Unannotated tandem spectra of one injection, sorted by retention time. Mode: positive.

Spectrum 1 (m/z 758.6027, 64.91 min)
#ProductMz | abundance
165.969 | 0.11
184.034 | 1.00
184.878 | 0.05
411.236 | 0.11
439.951 | 0.07
489.262 | 0.08
576.890 | 0.09
602.486 | 0.06
655.520 | 0.09
660.492 | 0.16
739.836 | 0.15
740.735 | 0.34
750.369 | 0.05
755.774 | 0.10

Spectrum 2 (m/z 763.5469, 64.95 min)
#ProductMz | abundance
184.111 | 0.69
185.219 | 0.12
340.059 | 0.08
382.110 | 0.07
401.208 | 0.38
523.496 | 0.10
617.642 | 1.00
633.307 | 0.14
639.724 | 0.33
643.728 | 0.13
665.691 | 0.17
720.475 | 0.30
722.078 | 0.12
746.761 | 0.12

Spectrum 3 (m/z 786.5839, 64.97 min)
#ProductMz | abundance
184.026 | 1.00
218.092 | 0.08
292.272 | 0.16
504.321 | 0.09
547.578 | 0.08
551.797 | 0.30
630.478 | 0.13
646.042 | 0.10
700.612 | 0.10
704.737 | 0.11
728.314 | 0.10
731.309 | 0.08
762.949 | 0.13
769.591 | 0.13

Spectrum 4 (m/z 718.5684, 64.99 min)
#ProductMz | abundance
184.036 | 1.00
478.385 | 0.02
551.208 | 0.01
577.574 | 0.14
699.954 | 0.05
700.768 | 0.02
701.778 | 0.02

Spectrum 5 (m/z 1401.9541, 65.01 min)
#ProductMz | abundance
804.775 | 0.27
805.733 | 0.31
828.664 | 0.39
902.736 | 0.30
1019.635 | 0.27
1037.917 | 0.25
1100.000 | 0.27
1178.583 | 0.31
1218.605 | 0.30
1259.818 | 0.33
1306.989 | 0.36
1343.671 | 0.25
1383.617 | 1.00
1384.737 | 0.52

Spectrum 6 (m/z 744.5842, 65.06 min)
#ProductMz | abundance
184.039 | 1.00
184.953 | 0.02
378.376 | 0.01
406.308 | 0.01
473.282 | 0.02
480.507 | 0.01
504.421 | 0.06
603.586 | 0.31
604.247 | 0.01
684.595 | 0.14
685.595 | 0.06
725.883 | 0.06
726.756 | 0.05
727.416 | 0.02

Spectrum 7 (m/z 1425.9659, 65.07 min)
#ProductMz | abundance
573.552 | 0.38
575.698 | 0.74
576.810 | 0.44
578.039 | 0.25
601.626 | 0.38
822.596 | 0.50
824.604 | 0.31
848.486 | 0.44
850.562 | 1.00
851.485 | 0.63
852.742 | 0.69
853.605 | 0.35
877.791 | 0.39
1403.144 | 0.24

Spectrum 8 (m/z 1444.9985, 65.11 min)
#ProductMz | abundance
825.425 | 0.43
843.443 | 0.53
844.527 | 0.34
851.619 | 0.30
853.368 | 0.79
854.514 | 0.41
869.580 | 1.00
870.475 | 0.52
871.467 | 0.73
872.558 | 0.74
879.574 | 0.37
897.485 | 0.34
898.503 | 0.49
1444.995 | 0.46

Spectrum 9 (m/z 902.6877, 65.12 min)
#ProductMz | abundance
184.032 | 0.32
464.354 | 0.04
520.562 | 0.12
521.486 | 0.05
592.594 | 0.03
719.783 | 0.06
761.837 | 0.04
842.575 | 0.32
843.677 | 1.00
844.581 | 0.04
859.735 | 0.06
883.932 | 0.03
884.983 | 0.04
885.855 | 0.02

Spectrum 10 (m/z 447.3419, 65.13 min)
#ProductMz | abundance
289.065 | 0.87
349.319 | 0.47
361.379 | 1.00
370.220 | 0.56
388.964 | 0.72
417.348 | 0.47
436.131 | 0.45

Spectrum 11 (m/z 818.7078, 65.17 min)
#ProductMz | abundance
184.029 | 1.00
185.024 | 0.21
186.031 | 0.05
633.578 | 0.11
677.720 | 0.07
694.774 | 0.01
759.626 | 0.08
800.758 | 0.20

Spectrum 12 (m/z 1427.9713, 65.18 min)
#ProductMz | abundance
575.794 | 0.63
601.129 | 1.00
739.495 | 0.82
775.552 | 0.61
796.627 | 0.72
824.636 | 0.61
825.783 | 0.88
850.764 | 0.71
1017.964 | 0.82
1200.083 | 0.63
1266.005 | 0.86
1296.029 | 0.89
1367.421 | 0.81
1391.299 | 0.64

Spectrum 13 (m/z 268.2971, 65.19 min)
#ProductMz | abundance
83.117 | 0.27
125.144 | 0.10
152.177 | 0.09
194.248 | 0.10
208.132 | 0.08
209.014 | 0.06
212.123 | 0.11
215.241 | 0.06
222.092 | 0.13
226.221 | 0.17
240.246 | 0.07
250.212 | 0.19
251.140 | 0.38
268.298 | 1.00

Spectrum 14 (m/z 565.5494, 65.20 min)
#ProductMz | abundance
207.089 | 0.25
241.167 | 0.76
252.758 | 0.49
267.315 | 0.96
281.351 | 0.61
300.330 | 0.45
309.358 | 1.00
409.247 | 0.62
495.236 | 0.92
509.180 | 0.61
547.336 | 0.89
548.349 | 0.64

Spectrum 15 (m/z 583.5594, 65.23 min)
#ProductMz | abundance
313.386 | 0.44
337.322 | 0.50
393.417 | 1.00
480.370 | 0.65
495.260 | 0.80
566.966 | 0.23
569.480 | 0.18

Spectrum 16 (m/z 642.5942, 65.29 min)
#ProductMz | abundance
211.144 | 0.13
223.156 | 0.10
247.074 | 0.09
264.322 | 1.00
278.027 | 0.13
292.284 | 0.30
298.259 | 0.15
361.226 | 0.12
371.206 | 0.16
584.424 | 0.06
608.189 | 0.15
615.802 | 0.14
624.647 | 0.08
625.710 | 0.40

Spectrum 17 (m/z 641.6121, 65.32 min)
#ProductMz | abundance
149.123 | 0.24
165.108 | 0.76
197.231 | 0.60
227.167 | 0.36
297.286 | 0.45
299.218 | 0.45
367.153 | 0.38
371.390 | 1.00
401.651 | 0.67
541.655 | 0.25
552.195 | 0.59
595.768 | 0.46
612.222 | 0.56
620.187 | 0.88

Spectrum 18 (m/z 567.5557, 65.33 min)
#ProductMz | abundance
127.100 | 0.16
155.163 | 0.21
169.189 | 0.37
170.195 | 0.39
184.226 | 0.31
198.240 | 0.27
253.227 | 0.35
258.305 | 0.28
297.323 | 0.30
298.325 | 0.36
299.350 | 0.20
310.338 | 1.00
311.288 | 0.65
567.558 | 0.74

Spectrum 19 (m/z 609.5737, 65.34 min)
#ProductMz | abundance
221.191 | 0.02
239.171 | 0.04
268.266 | 0.05
313.209 | 0.35
327.348 | 0.02
339.294 | 0.03
355.021 | 0.43
367.349 | 0.16
496.335 | 0.02
552.296 | 0.02
553.350 | 0.08
591.601 | 1.00
592.521 | 0.03
593.243 | 0.02

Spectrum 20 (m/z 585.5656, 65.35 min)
#ProductMz | abundance
252.213 | 0.30
272.940 | 0.15
283.846 | 0.13
302.014 | 0.16
373.388 | 0.25
452.001 | 0.12
485.745 | 0.17
529.306 | 0.26
542.979 | 0.24
552.946 | 0.12
557.491 | 0.35
566.583 | 0.13
567.593 | 1.00
583.349 | 0.26

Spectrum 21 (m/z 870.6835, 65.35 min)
#ProductMz | abundance
184.051 | 1.00
546.517 | 0.21
572.061 | 0.07
616.454 | 0.07
618.355 | 0.08
671.627 | 0.08
695.839 | 0.06
788.570 | 0.67
789.610 | 0.12
811.592 | 0.12
825.081 | 0.08
842.850 | 0.05
852.200 | 0.11
852.950 | 0.33

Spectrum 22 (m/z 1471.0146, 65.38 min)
#ProductMz | abundance
601.776 | 0.22
851.786 | 0.72
852.654 | 0.21
869.632 | 1.00
870.674 | 0.23
871.724 | 0.32
877.443 | 0.23
879.778 | 0.41
880.580 | 0.28
895.663 | 0.43
896.658 | 0.43
897.544 | 0.26
898.678 | 0.25
1410.981 | 0.20

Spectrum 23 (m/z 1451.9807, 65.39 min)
#ProductMz | abundance
575.543 | 0.31
576.562 | 0.38
602.702 | 0.30
848.623 | 0.24
849.676 | 0.65
850.685 | 0.35
852.583 | 0.26
874.443 | 0.33
875.647 | 0.51
876.614 | 1.00
877.602 | 0.72
878.594 | 0.92
879.641 | 0.27
1125.949 | 0.25

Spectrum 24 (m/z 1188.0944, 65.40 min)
#ProductMz | abundance
386.261 | 0.44
464.483 | 0.35
709.609 | 0.36
737.945 | 0.46
1067.330 | 0.38
1086.206 | 0.35
1100.165 | 0.43
1143.744 | 0.42
1155.882 | 0.42
1156.859 | 0.39
1158.246 | 0.62
1170.015 | 0.87
1171.097 | 1.00
1171.726 | 0.40

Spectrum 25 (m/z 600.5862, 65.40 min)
#ProductMz | abundance
135.109 | 0.27
149.176 | 0.38
162.902 | 0.52
245.207 | 0.47
263.240 | 1.00
265.312 | 0.66
273.226 | 0.41
319.281 | 0.88
321.227 | 0.80
484.304 | 0.27
509.533 | 0.47
545.016 | 0.46
582.654 | 0.57
583.672 | 0.40

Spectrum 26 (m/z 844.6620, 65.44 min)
#ProductMz | abundance
184.056 | 1.00
552.463 | 0.07
579.015 | 0.09
587.537 | 0.08
588.610 | 0.09
593.281 | 0.36
645.575 | 0.11
649.522 | 0.11
661.327 | 0.07
786.815 | 0.07
788.120 | 0.10
816.722 | 0.30
826.731 | 0.14
835.304 | 0.09

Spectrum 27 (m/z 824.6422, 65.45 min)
#ProductMz | abundance
265.229 | 0.02
619.583 | 0.01
641.748 | 0.02
643.845 | 0.04
644.663 | 0.13
646.882 | 0.01
662.780 | 0.03
765.589 | 1.00
766.612 | 0.01

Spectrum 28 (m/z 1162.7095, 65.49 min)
#ProductMz | abundance
429.065 | 0.17
450.122 | 0.16
504.266 | 0.24
639.241 | 0.14
713.958 | 0.14
748.634 | 0.12
769.379 | 0.18
819.682 | 0.13
868.698 | 0.13
878.669 | 0.16
1122.458 | 0.32
1126.739 | 0.12
1128.075 | 0.24
1144.924 | 1.00

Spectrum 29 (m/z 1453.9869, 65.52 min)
#ProductMz | abundance
550.531 | 0.39
577.526 | 0.68
603.747 | 0.70
849.328 | 0.82
850.574 | 1.00
851.473 | 0.80
878.731 | 0.41
879.527 | 0.38
1127.011 | 0.53
1172.922 | 0.44
1188.516 | 0.51
1407.246 | 0.46
1435.241 | 0.65
1436.277 | 0.42

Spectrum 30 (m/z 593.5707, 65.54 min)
#ProductMz | abundance
292.265 | 0.03
323.340 | 0.02
348.227 | 0.03
385.343 | 0.05
386.388 | 0.12
387.356 | 0.07
424.152 | 0.02
441.126 | 0.04
442.372 | 0.06
443.339 | 0.14
536.338 | 0.03
537.391 | 0.10
575.748 | 0.04
593.563 | 1.00

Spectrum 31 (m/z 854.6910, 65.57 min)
#ProductMz | abundance
184.114 | 1.00
185.042 | 0.03
475.277 | 0.03
523.031 | 0.02
578.611 | 0.02
713.686 | 0.05
714.976 | 0.02
720.627 | 0.02
731.726 | 0.03
795.681 | 0.15
798.358 | 0.02
811.822 | 0.02
836.911 | 0.02
845.380 | 0.04

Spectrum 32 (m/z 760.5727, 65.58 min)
#ProductMz | abundance
184.043 | 1.00
339.121 | 0.04
353.131 | 0.08
395.403 | 0.03
421.248 | 0.03
423.158 | 0.03
490.473 | 0.03
509.177 | 0.06
551.511 | 0.05
577.894 | 0.05
614.631 | 0.03
635.400 | 0.02
704.758 | 0.02
742.038 | 0.09

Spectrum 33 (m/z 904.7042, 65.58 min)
#ProductMz | abundance
183.983 | 1.00
464.397 | 0.11
467.493 | 0.06
520.651 | 0.07
592.593 | 0.07
647.610 | 0.05
662.745 | 0.06
710.462 | 0.24
721.814 | 0.08
844.792 | 0.06
845.684 | 0.24
846.294 | 0.07
875.208 | 0.05
886.503 | 0.15

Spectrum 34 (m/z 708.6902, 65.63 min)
#ProductMz | abundance
354.196 | 0.13
411.328 | 0.13
439.335 | 0.22
453.091 | 0.17
521.486 | 0.18
563.566 | 0.27
585.495 | 0.21
650.627 | 0.32
651.450 | 0.13
663.542 | 0.16
690.745 | 0.79
691.644 | 1.00
692.517 | 0.28
693.425 | 0.27

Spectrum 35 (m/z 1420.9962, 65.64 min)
#ProductMz | abundance
104.095 | 0.24
131.950 | 0.25
211.250 | 0.23
212.198 | 0.23
215.143 | 0.26
359.357 | 0.24
446.729 | 0.26
488.177 | 0.23
505.959 | 0.23
543.189 | 0.23
545.526 | 0.25
1185.550 | 0.43
1219.859 | 0.27
1298.521 | 1.00

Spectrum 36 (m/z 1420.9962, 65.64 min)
#ProductMz | abundance
818.120 | 0.22
845.557 | 0.26
846.398 | 0.33
847.487 | 0.27
849.705 | 0.18
853.438 | 0.24
854.568 | 0.39
859.546 | 0.26
871.591 | 0.52
873.510 | 0.22
899.641 | 0.30
1402.461 | 0.16
1403.067 | 0.34
1420.979 | 1.00

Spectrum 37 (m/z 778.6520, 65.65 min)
#ProductMz | abundance
184.000 | 1.00
185.005 | 0.33
186.020 | 0.10
387.354 | 0.03
392.408 | 0.07
418.353 | 0.02
539.535 | 0.02
593.677 | 0.04
654.644 | 0.56
655.255 | 0.02
710.474 | 0.02
735.564 | 0.05
743.631 | 0.02
760.651 | 0.06

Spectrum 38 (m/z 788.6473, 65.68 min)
#ProductMz | abundance
183.993 | 1.00
462.206 | 0.04
492.253 | 0.15
503.182 | 0.06
522.442 | 0.16
533.391 | 0.05
534.035 | 0.05
605.509 | 0.12
647.841 | 0.09
666.008 | 0.08
745.412 | 0.10
761.165 | 0.09
770.928 | 0.52

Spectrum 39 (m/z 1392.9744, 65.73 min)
#ProductMz | abundance
754.762 | 0.44
773.337 | 0.23
796.779 | 0.32
801.876 | 0.22
909.339 | 0.16
925.936 | 0.25
995.482 | 0.42
1084.075 | 0.17
1248.420 | 0.22
1275.224 | 0.35
1332.211 | 0.31
1346.292 | 0.31
1374.325 | 1.00
1387.231 | 0.21

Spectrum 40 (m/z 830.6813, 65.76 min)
#ProductMz | abundance
184.006 | 1.00
185.054 | 0.27
186.022 | 0.10
574.530 | 0.01
645.620 | 0.01
647.797 | 0.01
689.735 | 0.17
771.570 | 0.01
798.986 | 0.01
812.657 | 0.04

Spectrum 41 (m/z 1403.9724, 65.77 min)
#ProductMz | abundance
488.429 | 0.37
537.273 | 0.30
735.423 | 0.28
756.555 | 0.41
757.638 | 0.69
1023.729 | 0.37
1146.460 | 0.45
1343.715 | 1.00
1344.560 | 0.63
1352.721 | 0.29
1360.117 | 0.34
1367.501 | 0.28
1385.196 | 0.43
1386.076 | 0.54

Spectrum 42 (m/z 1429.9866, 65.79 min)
#ProductMz | abundance
395.919 | 0.49
601.571 | 0.54
680.254 | 0.64
853.259 | 0.71
855.620 | 1.00
1047.676 | 0.51
1068.323 | 0.43
1089.109 | 0.70
1227.736 | 0.47
1330.739 | 0.46
1353.209 | 0.82
1357.909 | 0.47
1394.902 | 0.61
1412.056 | 0.53

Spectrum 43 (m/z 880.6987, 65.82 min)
#ProductMz | abundance
184.117 | 1.00
185.054 | 0.16
186.225 | 0.12
383.322 | 0.07
599.947 | 0.08
623.518 | 0.07
647.604 | 0.07
739.841 | 0.21
770.609 | 0.08
811.111 | 0.10
820.738 | 0.09
821.739 | 0.44
850.690 | 0.17
864.070 | 0.09

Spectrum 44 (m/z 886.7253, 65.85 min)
#ProductMz | abundance
184.001 | 0.40
426.391 | 0.41
572.366 | 0.22
602.314 | 0.26
630.569 | 0.22
635.432 | 0.52
685.475 | 0.35
799.637 | 0.41
829.233 | 0.22
850.809 | 0.26
853.544 | 0.25
856.732 | 0.23
868.780 | 1.00
869.809 | 0.53

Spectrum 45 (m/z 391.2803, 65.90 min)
#ProductMz | abundance
167.107 | 0.15
217.230 | 0.09
233.196 | 0.30
263.239 | 0.15
293.356 | 0.32
373.223 | 1.00

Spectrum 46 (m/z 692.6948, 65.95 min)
#ProductMz | abundance
183.991 | 1.00
309.224 | 0.09
347.165 | 0.13
348.177 | 0.10
403.293 | 0.24
404.230 | 0.26
408.917 | 0.03
459.234 | 0.10
460.353 | 0.16
483.398 | 0.03
634.898 | 0.05
657.546 | 0.06
674.595 | 0.26
675.542 | 0.23

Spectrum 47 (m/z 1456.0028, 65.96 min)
#ProductMz | abundance
577.508 | 0.69
578.457 | 0.45
603.688 | 0.46
605.768 | 0.96
821.949 | 0.52
850.628 | 0.66
852.722 | 1.00
853.698 | 0.56
876.868 | 0.44
878.548 | 0.59
879.502 | 0.62
1377.575 | 0.51
1411.267 | 0.59
1437.220 | 0.59

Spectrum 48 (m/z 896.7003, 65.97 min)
#ProductMz | abundance
184.082 | 0.19
490.209 | 0.22
495.298 | 0.20
573.518 | 0.24
615.395 | 0.39
774.548 | 0.36
826.724 | 0.18
836.908 | 0.15
837.952 | 0.52
853.025 | 0.48
859.147 | 0.37
869.378 | 0.23
878.346 | 1.00
879.052 | 0.58

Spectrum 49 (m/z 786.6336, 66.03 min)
#ProductMz | abundance
184.057 | 1.00
288.269 | 0.04
395.411 | 0.09
448.401 | 0.11
503.325 | 0.04
550.420 | 0.08
588.360 | 0.04
723.985 | 0.06
744.804 | 0.09
758.952 | 0.06
768.790 | 0.34
769.715 | 0.04
775.055 | 0.13
782.869 | 0.07

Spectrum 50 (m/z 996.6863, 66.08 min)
#ProductMz | abundance
364.388 | 0.26
574.604 | 0.27
736.392 | 0.17
739.530 | 0.32
882.039 | 0.21
912.378 | 0.21
934.370 | 0.15
937.756 | 0.21
939.191 | 0.24
940.666 | 0.15
942.694 | 0.23
959.909 | 0.62
969.347 | 0.22
977.932 | 1.00

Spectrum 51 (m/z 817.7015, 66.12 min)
#ProductMz | abundance
184.065 | 1.00
409.334 | 0.14
562.741 | 0.23
565.431 | 0.31
605.375 | 0.34
671.768 | 0.20
693.846 | 0.38
719.599 | 0.15
748.464 | 0.19
759.514 | 0.15
761.754 | 0.26
774.627 | 0.20
799.990 | 0.40
801.143 | 0.15

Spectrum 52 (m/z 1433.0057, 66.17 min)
#ProductMz | abundance
767.394 | 0.40
813.912 | 1.00
824.747 | 0.64
853.545 | 0.58
1071.310 | 0.54
1147.825 | 0.66
1220.055 | 0.56
1272.247 | 0.65
1275.227 | 0.35
1329.364 | 0.36
1367.948 | 0.39
1374.247 | 0.38
1414.172 | 0.78
1415.507 | 0.43

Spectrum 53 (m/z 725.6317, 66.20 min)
#ProductMz | abundance
311.350 | 0.09
361.329 | 0.28
362.323 | 0.29
364.248 | 1.00
365.249 | 0.97
367.331 | 0.06
586.662 | 0.06
627.691 | 0.15
628.619 | 0.10
666.534 | 0.43
667.557 | 0.25
682.511 | 0.18
707.566 | 0.72
708.505 | 0.27

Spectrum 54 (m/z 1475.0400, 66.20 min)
#ProductMz | abundance
599.581 | 0.20
600.513 | 0.33
601.608 | 0.32
602.627 | 0.19
849.522 | 0.13
850.587 | 0.10
871.848 | 0.11
872.794 | 0.14
873.556 | 0.60
874.541 | 0.40
875.609 | 1.00
876.477 | 0.46
877.729 | 0.12
900.496 | 0.14

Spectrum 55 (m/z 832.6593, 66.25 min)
#ProductMz | abundance
95.085 | 0.04
97.100 | 0.01
109.100 | 0.01
121.100 | 0.01
123.115 | 0.02
124.998 | 0.03
184.071 | 1.00
185.075 | 0.17
186.075 | 0.11
187.079 | 0.02
265.249 | 0.02
266.253 | 0.02
690.643 | 0.03
691.642 | 0.33

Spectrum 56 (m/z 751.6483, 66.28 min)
#ProductMz | abundance
146.982 | 0.04
175.857 | 0.03
184.071 | 1.00
185.075 | 0.33
186.075 | 0.30
219.244 | 0.04
360.408 | 0.03
387.285 | 0.07
388.287 | 0.08
405.925 | 0.03
441.107 | 0.04
447.727 | 0.04
579.884 | 0.04
653.482 | 0.12

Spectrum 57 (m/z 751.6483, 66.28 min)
#ProductMz | abundance
183.983 | 0.79
185.085 | 0.37
361.238 | 0.38
364.215 | 0.76
365.386 | 0.44
390.300 | 0.70
391.347 | 0.57
392.285 | 0.44
610.536 | 0.36
653.609 | 1.00
709.679 | 0.81
732.873 | 0.41
733.640 | 0.75
734.680 | 0.57

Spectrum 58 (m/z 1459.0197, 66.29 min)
#ProductMz | abundance
601.679 | 0.32
633.449 | 0.34
858.391 | 1.00
859.239 | 0.30
883.846 | 0.34
928.787 | 0.46
1020.890 | 0.32
1107.988 | 0.28
1316.385 | 0.32
1353.707 | 0.30
1380.182 | 0.37
1400.966 | 0.44
1426.134 | 0.35
1441.081 | 0.47

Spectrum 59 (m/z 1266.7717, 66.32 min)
#ProductMz | abundance
326.217 | 0.23
840.368 | 0.35
895.775 | 0.30
980.989 | 0.24
1011.705 | 0.25
1047.469 | 0.26
1099.570 | 0.64
1155.874 | 0.49
1207.631 | 0.50
1211.756 | 0.94
1231.122 | 0.40
1236.370 | 0.39
1249.209 | 1.00
1250.209 | 0.65

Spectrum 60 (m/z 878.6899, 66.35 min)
#ProductMz | abundance
184.038 | 1.00
184.991 | 0.01
592.541 | 0.04
695.805 | 0.03
737.738 | 0.12
755.864 | 0.02
818.705 | 0.11
819.737 | 0.17
835.752 | 0.18

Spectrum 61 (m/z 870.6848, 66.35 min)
#ProductMz | abundance
183.991 | 1.00
464.413 | 0.02
492.493 | 0.02
588.414 | 0.03
606.470 | 0.04
613.576 | 0.02
614.596 | 0.02
686.656 | 0.02
687.829 | 0.02
811.792 | 0.02
827.805 | 0.02
851.890 | 0.02
852.666 | 0.02
853.708 | 0.02

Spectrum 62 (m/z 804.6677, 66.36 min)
#ProductMz | abundance
184.007 | 1.00
185.006 | 0.30
186.099 | 0.10
619.742 | 0.02
621.715 | 0.02
663.800 | 0.08
745.864 | 0.02

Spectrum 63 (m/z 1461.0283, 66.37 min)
#ProductMz | abundance
575.564 | 0.42
853.618 | 0.31
854.611 | 0.37
858.633 | 0.60
859.767 | 0.75
867.619 | 0.53
871.644 | 0.46
872.596 | 1.00
885.578 | 0.98
886.516 | 0.45
899.557 | 0.46
1385.599 | 0.39
1442.901 | 0.84
1444.158 | 0.50

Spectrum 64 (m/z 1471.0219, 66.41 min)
#ProductMz | abundance
483.590 | 0.41
517.691 | 0.48
696.593 | 0.37
849.454 | 1.00
851.652 | 0.35
866.708 | 0.59
927.845 | 0.68
948.604 | 0.53
1004.010 | 0.30
1132.963 | 0.63
1289.720 | 0.57
1393.476 | 0.38
1413.441 | 0.47
1427.849 | 0.46

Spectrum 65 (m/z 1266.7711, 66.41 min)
#ProductMz | abundance
533.432 | 0.20
538.703 | 0.19
627.562 | 0.19
911.776 | 0.19
1077.985 | 0.16
1153.980 | 0.21
1154.775 | 0.32
1189.439 | 0.17
1205.472 | 0.32
1210.841 | 1.00
1212.395 | 0.24
1220.086 | 0.22
1248.235 | 0.18
1249.028 | 0.43

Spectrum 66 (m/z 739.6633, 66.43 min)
#ProductMz | abundance
438.403 | 0.49
439.354 | 0.90
440.412 | 0.39
453.398 | 1.00
466.394 | 0.43
467.397 | 0.96
468.423 | 0.51
550.578 | 0.33
577.622 | 0.78
578.520 | 0.93
681.576 | 0.28
721.660 | 0.28
722.599 | 0.64
739.672 | 0.63

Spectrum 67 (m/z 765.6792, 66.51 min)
#ProductMz | abundance
345.073 | 0.04
379.260 | 0.02
481.344 | 0.06
569.340 | 0.03
576.724 | 0.02
619.646 | 1.00
620.769 | 0.17
626.387 | 0.03
641.701 | 0.63
642.661 | 0.10
667.688 | 0.17
707.655 | 0.08
708.843 | 0.02
747.720 | 0.03

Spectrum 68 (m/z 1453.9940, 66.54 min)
#ProductMz | abundance
95.084 | 0.05
121.099 | 0.06
256.958 | 0.06
265.250 | 0.05
274.966 | 1.00
275.970 | 0.06
276.971 | 0.07
575.497 | 0.14
576.499 | 0.25
577.501 | 0.12
603.524 | 0.16
604.531 | 0.19
605.534 | 0.13
1297.611 | 0.06

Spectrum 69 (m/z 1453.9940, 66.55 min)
#ProductMz | abundance
575.589 | 0.23
576.572 | 0.29
577.583 | 0.13
603.600 | 0.33
604.571 | 0.35
605.565 | 0.16
849.559 | 0.48
850.498 | 0.88
851.586 | 0.51
852.526 | 0.15
876.503 | 0.15
877.557 | 0.62
878.545 | 1.00
879.544 | 0.67

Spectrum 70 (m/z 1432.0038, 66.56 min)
#ProductMz | abundance
575.765 | 0.49
604.610 | 0.27
765.718 | 0.25
826.673 | 0.73
845.249 | 0.28
1006.869 | 0.28
1274.529 | 0.42
1290.820 | 0.32
1315.226 | 0.41
1372.125 | 0.72
1396.052 | 0.31
1399.855 | 1.00
1414.236 | 0.41
1415.399 | 0.29

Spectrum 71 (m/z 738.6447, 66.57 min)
#ProductMz | abundance
437.420 | 0.15
438.395 | 0.41
439.392 | 0.46
440.410 | 0.39
441.425 | 0.36
464.439 | 0.21
465.440 | 0.43
466.449 | 0.51
467.453 | 0.47
493.478 | 0.12
549.513 | 0.20
576.578 | 0.45
577.565 | 1.00
721.674 | 0.31

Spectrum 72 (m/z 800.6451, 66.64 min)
#ProductMz | abundance
184.014 | 1.00
296.015 | 0.03
364.327 | 0.06
510.449 | 0.04
532.425 | 0.03
536.431 | 0.03
544.723 | 0.03
548.567 | 0.16
560.620 | 0.06
741.671 | 0.16
744.231 | 0.11
765.060 | 0.04
782.788 | 0.16
783.452 | 0.05

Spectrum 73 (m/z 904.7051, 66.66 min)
#ProductMz | abundance
184.109 | 1.00
590.698 | 0.09
592.585 | 0.12
621.071 | 0.08
623.651 | 0.11
630.680 | 0.14
763.796 | 0.14
843.930 | 0.15
845.600 | 0.85
859.983 | 0.08
868.781 | 0.12
885.945 | 0.15
887.103 | 0.27
888.036 | 0.09

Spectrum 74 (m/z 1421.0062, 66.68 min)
#ProductMz | abundance
839.910 | 0.35
845.733 | 0.99
850.139 | 0.41
945.814 | 0.35
1195.351 | 0.32
1202.290 | 0.18
1277.157 | 0.39
1360.575 | 0.75
1385.247 | 0.28
1402.543 | 1.00

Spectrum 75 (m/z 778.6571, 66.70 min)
#ProductMz | abundance
104.106 | 0.01
124.999 | 0.03
184.071 | 1.00
185.075 | 0.25
186.075 | 0.10
654.608 | 0.03

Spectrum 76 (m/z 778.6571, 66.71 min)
#ProductMz | abundance
184.028 | 1.00
185.039 | 0.22
186.045 | 0.10
387.369 | 0.04
390.411 | 0.02
392.380 | 0.05
552.306 | 0.02
593.791 | 0.04
654.690 | 0.16
655.711 | 0.04
718.476 | 0.02
720.695 | 0.02
743.712 | 0.13
760.803 | 0.10

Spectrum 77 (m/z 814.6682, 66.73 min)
#ProductMz | abundance
184.020 | 1.00
370.678 | 0.09
432.672 | 0.09
481.037 | 0.13
502.606 | 0.12
674.967 | 0.07
684.521 | 0.09
688.534 | 0.15
691.514 | 0.07
702.707 | 0.07
741.402 | 0.13
755.685 | 0.12
795.797 | 0.08
796.880 | 0.49

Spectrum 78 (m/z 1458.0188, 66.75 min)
#ProductMz | abundance
602.633 | 1.00
605.950 | 0.23
720.700 | 0.24
851.627 | 0.48
878.637 | 0.29
881.632 | 0.24
883.646 | 0.24
1108.411 | 0.32
1325.981 | 0.30
1382.260 | 0.24
1399.791 | 0.23
1431.410 | 0.25
1439.502 | 0.64
1440.302 | 0.64

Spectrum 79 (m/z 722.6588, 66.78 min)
#ProductMz | abundance
124.999 | 0.05
133.084 | 0.01
184.071 | 1.00
185.075 | 0.25
186.076 | 0.12
247.203 | 0.02
320.327 | 0.02
338.337 | 0.02
356.352 | 0.01

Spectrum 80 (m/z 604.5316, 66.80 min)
#ProductMz | abundance
135.147 | 0.09
151.190 | 0.06
153.091 | 0.04
165.165 | 0.06
247.214 | 0.13
248.297 | 0.15
265.232 | 1.00
266.228 | 0.55
267.240 | 0.14
321.350 | 0.28
322.328 | 0.26
530.575 | 0.29
531.589 | 0.05
548.629 | 0.07

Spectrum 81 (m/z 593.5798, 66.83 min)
#ProductMz | abundance
141.168 | 0.27
155.165 | 0.24
169.149 | 0.31
183.141 | 0.39
197.167 | 0.28
211.221 | 0.37
225.255 | 0.41
239.218 | 0.29
281.264 | 1.00
297.253 | 0.53
309.327 | 0.43
319.366 | 0.59
337.361 | 0.93
575.573 | 0.23

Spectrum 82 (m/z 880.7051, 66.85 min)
#ProductMz | abundance
184.040 | 1.00
185.062 | 0.06
570.715 | 0.02
592.584 | 0.04
618.709 | 0.02
673.868 | 0.02
683.789 | 0.03
697.666 | 0.04
739.770 | 0.19
820.810 | 0.03
821.705 | 0.20
837.665 | 0.06
852.899 | 0.03
862.110 | 0.03

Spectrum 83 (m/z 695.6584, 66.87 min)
#ProductMz | abundance
297.345 | 0.12
311.344 | 1.00
386.426 | 0.18
422.400 | 0.14
439.295 | 0.10
515.469 | 0.11
552.538 | 0.31
625.618 | 0.13
636.681 | 0.14
638.920 | 0.14
660.510 | 0.14
670.467 | 0.13
674.782 | 0.24
695.655 | 0.27

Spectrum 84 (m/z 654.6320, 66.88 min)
#ProductMz | abundance
159.187 | 0.13
297.256 | 0.12
315.039 | 0.11
367.451 | 0.15
398.397 | 0.13
446.843 | 0.12
483.224 | 0.14
505.154 | 0.23
593.292 | 0.11
599.426 | 0.13
611.412 | 0.14
636.841 | 1.00
637.680 | 0.46
647.094 | 0.11

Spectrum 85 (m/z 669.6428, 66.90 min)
#ProductMz | abundance
283.301 | 0.18
284.312 | 0.19
311.315 | 0.23
313.358 | 0.08
523.546 | 0.05
572.596 | 0.07
595.450 | 0.05
609.601 | 0.08
611.384 | 0.13
614.469 | 0.05
616.491 | 0.05
627.434 | 0.06
651.625 | 1.00
652.621 | 0.26

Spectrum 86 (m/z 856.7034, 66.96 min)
#ProductMz | abundance
184.054 | 1.00
185.007 | 0.17
235.291 | 0.06
573.303 | 0.06
601.609 | 0.06
626.492 | 0.09
662.744 | 0.06
715.820 | 0.23
758.678 | 0.06
828.779 | 0.11
838.140 | 0.12
838.825 | 0.25
839.522 | 0.12
856.710 | 0.85

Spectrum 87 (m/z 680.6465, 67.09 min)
#ProductMz | abundance
311.343 | 0.07
321.398 | 0.05
325.349 | 0.06
608.883 | 0.06
620.501 | 0.10
622.471 | 0.07
623.762 | 0.07
624.529 | 0.21
636.093 | 0.06
645.686 | 0.22
657.678 | 0.05
662.643 | 1.00
663.553 | 0.74
671.956 | 0.08

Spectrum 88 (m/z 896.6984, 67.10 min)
#ProductMz | abundance
184.041 | 0.47
492.363 | 0.66
601.703 | 0.89
611.687 | 0.39
615.389 | 0.32
617.679 | 0.43
618.760 | 0.25
632.445 | 0.30
641.463 | 0.44
811.944 | 0.34
831.000 | 0.25
877.905 | 0.36
878.873 | 1.00
879.799 | 0.33

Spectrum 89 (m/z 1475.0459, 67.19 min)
#ProductMz | abundance
600.153 | 0.44
601.565 | 0.42
853.373 | 0.98
854.525 | 0.36
871.443 | 0.91
872.525 | 0.49
873.521 | 1.00
874.504 | 0.88
875.493 | 0.48
882.736 | 0.28
898.442 | 0.47
899.458 | 0.88
900.598 | 0.58
1415.747 | 0.28

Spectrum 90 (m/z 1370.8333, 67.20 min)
#ProductMz | abundance
603.748 | 0.13
739.020 | 0.14
809.573 | 0.13
826.573 | 0.13
1074.469 | 0.14
1143.616 | 0.15
1198.941 | 0.18
1267.865 | 0.43
1291.488 | 0.27
1312.427 | 0.15
1316.067 | 0.19
1330.721 | 0.14
1336.258 | 0.15
1353.778 | 1.00

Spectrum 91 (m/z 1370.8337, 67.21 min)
#ProductMz | abundance
753.491 | 0.37
784.851 | 0.53
825.953 | 0.54
1069.628 | 0.59
1203.150 | 0.36
1283.332 | 0.65
1286.176 | 0.48
1307.075 | 0.33
1308.980 | 1.00
1311.742 | 0.34
1312.996 | 0.67
1352.952 | 0.69
1354.186 | 0.47
1361.381 | 0.59

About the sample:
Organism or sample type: Homo sapiens
Mass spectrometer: LTQ Orbitrap Velos
Method: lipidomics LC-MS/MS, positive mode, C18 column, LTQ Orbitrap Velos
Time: 12 h
Material: cultured lung cells, lipid extract
Extract: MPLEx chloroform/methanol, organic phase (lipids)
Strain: Calu-3
Treatment: pandemic H1N1 influenza virus (Cal04)
Study: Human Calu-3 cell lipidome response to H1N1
